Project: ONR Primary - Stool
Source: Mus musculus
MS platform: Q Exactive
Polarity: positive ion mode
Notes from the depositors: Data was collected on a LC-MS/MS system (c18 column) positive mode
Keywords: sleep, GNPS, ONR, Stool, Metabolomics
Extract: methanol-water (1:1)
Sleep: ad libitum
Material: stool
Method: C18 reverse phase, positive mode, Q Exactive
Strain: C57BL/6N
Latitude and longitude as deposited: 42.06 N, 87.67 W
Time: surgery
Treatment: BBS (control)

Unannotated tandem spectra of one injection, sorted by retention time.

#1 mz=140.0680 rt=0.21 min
peakList = [(56.9653,2),(57.9353,4),(67.9352,3),(72.9375,2),(74.0967,52),(80.9452,14),(82.0139,16),(98.9555,4),(100.0243,100),(114.0890,5),(116.9656,68),(116.9714,10),(117.9669,2),(117.9905,2),(118.0349,36),(123.0401,4),(136.0008,2),(140.0681,80)]

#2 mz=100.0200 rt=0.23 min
peakList = [(58.9982,86),(59.9409,2),(59.9990,5),(77.0085,65),(78.0093,3),(82.0138,100),(83.0143,4),(95.0189,12)]

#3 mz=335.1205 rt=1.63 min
peakList = [(81.0881,9),(84.0806,8),(275.0996,31),(335.1213,100)]

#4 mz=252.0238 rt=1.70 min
peakList = [(163.0866,7),(190.1227,29),(207.0766,27),(233.0924,38),(252.0240,100)]

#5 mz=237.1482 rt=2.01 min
peakList = [(51.9851,36),(59.9529,37),(84.0810,82),(93.0701,55),(101.0603,50),(105.0698,48),(121.0647,100),(135.0807,89),(137.1070,99),(146.1523,47),(157.0780,41),(163.0747,51),(176.1431,80),(191.0826,47),(219.1380,52)]

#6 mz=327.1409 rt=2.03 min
peakList = [(70.0654,7),(84.0809,12),(107.9478,3),(110.0715,3),(156.0769,4),(208.1157,5),(222.1128,5),(248.9486,3),(327.1417,100)]

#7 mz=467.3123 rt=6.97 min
peakList = [(86.0964,3),(95.0856,3),(147.1167,4),(193.9552,3),(317.2468,5),(467.3099,100)]

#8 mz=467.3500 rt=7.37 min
peakList = [(54.9645,5),(214.9049,8),(322.7268,10),(467.3512,100)]

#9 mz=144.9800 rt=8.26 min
peakList = [(62.9294,19),(103.9554,11),(120.9648,3),(121.9660,100),(144.9820,4)]

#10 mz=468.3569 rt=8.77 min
peakList = [(75.0080,1),(102.9290,1),(186.0649,13),(305.2811,8),(468.3567,100)]

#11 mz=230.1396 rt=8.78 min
peakList = [(148.0872,14),(230.1402,100)]

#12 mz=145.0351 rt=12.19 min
peakList = [(62.9294,5),(78.9972,2),(84.9597,15),(97.0075,7),(102.9701,3),(103.9554,3),(104.0083,3),(121.9660,30),(122.0191,100),(145.0350,2)]
